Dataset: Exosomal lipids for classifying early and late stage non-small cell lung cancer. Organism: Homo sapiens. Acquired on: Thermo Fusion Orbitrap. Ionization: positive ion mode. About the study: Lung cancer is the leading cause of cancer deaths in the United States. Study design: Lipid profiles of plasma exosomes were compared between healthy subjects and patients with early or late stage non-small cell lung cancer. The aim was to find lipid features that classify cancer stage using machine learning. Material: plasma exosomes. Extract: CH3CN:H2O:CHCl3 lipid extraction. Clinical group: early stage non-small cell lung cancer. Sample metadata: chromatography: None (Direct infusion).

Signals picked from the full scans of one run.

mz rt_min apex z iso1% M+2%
627.475 5.31 6.5e4 - - -
674.672 5.31 5.4e4 - - -
698.541 5.31 5.3e4 - - -
205.092 5.59 2.2e3 - - -
190.065 5.59 8.2e2 - - -
202.073 5.59 8.1e2 - - -
214.065 5.69 8.5e2 - - -
1598.638 5.69 7.8e2 - - -
190.073 5.69 5.7e2 - - -
206.109 5.69 4.9e2 - - -
215.073 5.79 1.8e3 - - -
219.080 5.79 7.4e2 - - -
216.081 5.79 6.5e2 - - -
205.101 5.89 2.4e3 - - -
205.097 5.89 1.2e3 - - -
647.459 6.17 1.6e6 1 45 9
669.441 6.17 7.1e4 1 38 -
216.923 6.17 7.0e4 - - -
220.182 6.17 6.9e4 - - -
681.420 6.17 5.9e4 - - -
546.831 6.17 4.2e4 - - -
685.415 6.26 5.7e5 1 42 10
300.202 6.26 2.5e5 - - -
788.615 6.26 4.0e4 - - -
275.162 6.26 3.5e4 - - -
233.154 6.26 3.5e4 - - -
465.377 6.26 3.3e4 - - -
223.169 6.26 3.2e4 - - -
381.298 6.26 3.2e4 - - -
631.449 6.26 3.1e4 - - -
204.093 6.26 3.1e4 - - -
602.098 6.26 3.0e4 - - -
597.092 6.26 2.9e4 - - -
297.170 6.26 2.8e4 - - -
183.102 6.26 2.7e4 - - -
682.806 6.35 3.7e4 - - -
625.236 6.35 3.2e4 - - -
422.882 6.35 3.1e4 - - -
555.354 6.35 3.0e4 - - -
605.585 6.35 2.7e4 - - -
636.121 6.35 2.5e4 - - -
420.319 6.35 2.2e4 - - -
558.857 6.44 4.5e4 - - -
694.832 6.44 4.0e4 - - -
587.420 6.44 2.9e4 - - -
612.181 6.44 2.8e4 - - -
686.200 6.44 2.8e4 - - -
185.154 6.44 2.5e4 - - -
197.154 6.44 2.5e4 - - -
218.139 6.44 2.5e4 - - -
824.770 6.44 2.4e4 - - -
708.820 6.53 3.8e4 - - -
641.149 6.53 3.8e4 - - -
278.211 6.53 3.5e4 - - -
223.064 6.53 3.0e4 - - -
281.175 6.53 2.7e4 - - -
357.067 6.53 2.6e4 - - -
787.669 6.53 2.5e4 - - -
879.821 6.53 2.2e4 - - -
784.585 6.62 1.5e5 - - -
173.450 6.62 7.4e4 - - -
902.817 6.62 6.3e4 - - -
270.978 6.62 3.7e4 - - -
835.757 6.62 3.7e4 - - -
744.852 6.62 3.2e4 - - -
337.308 6.62 3.1e4 - - -
567.892 6.71 5.0e4 - - -
242.925 6.71 4.8e4 - - -
490.869 6.71 4.7e4 - - -
614.819 6.71 4.6e4 - - -
668.870 6.71 4.6e4 - - -
474.940 6.71 4.4e4 - - -
626.844 6.71 4.1e4 - - -
514.875 6.71 4.0e4 - - -
880.744 6.71 3.7e4 - - -
687.413 6.71 3.6e4 - - -
893.700 6.71 3.5e4 - - -
217.195 6.71 3.5e4 - - -
573.161 6.71 3.3e4 - - -
437.186 6.71 2.9e4 - - -
587.088 6.80 3.4e4 - - -
563.069 6.80 3.2e4 - - -
878.816 6.89 4.4e4 - - -
897.731 6.89 3.8e4 - - -
569.385 6.89 3.4e4 - - -
212.149 6.89 3.4e4 - - -
187.133 6.89 2.9e4 - - -
695.499 6.98 3.7e4 - - -
199.133 6.98 3.2e4 - - -
832.241 6.98 3.1e4 - - -
436.309 6.98 3.1e4 - - -
854.584 6.98 3.0e4 - - -
238.144 6.98 2.9e4 - - -
876.801 7.07 1.6e5 - - -
569.433 7.07 9.7e4 1 43 -
878.817 7.07 6.0e4 - - -
217.107 7.07 5.3e4 - - -
431.238 7.07 4.7e4 - - -
1210.813 7.07 4.5e4 - - -
445.235 7.07 4.4e4 - - -
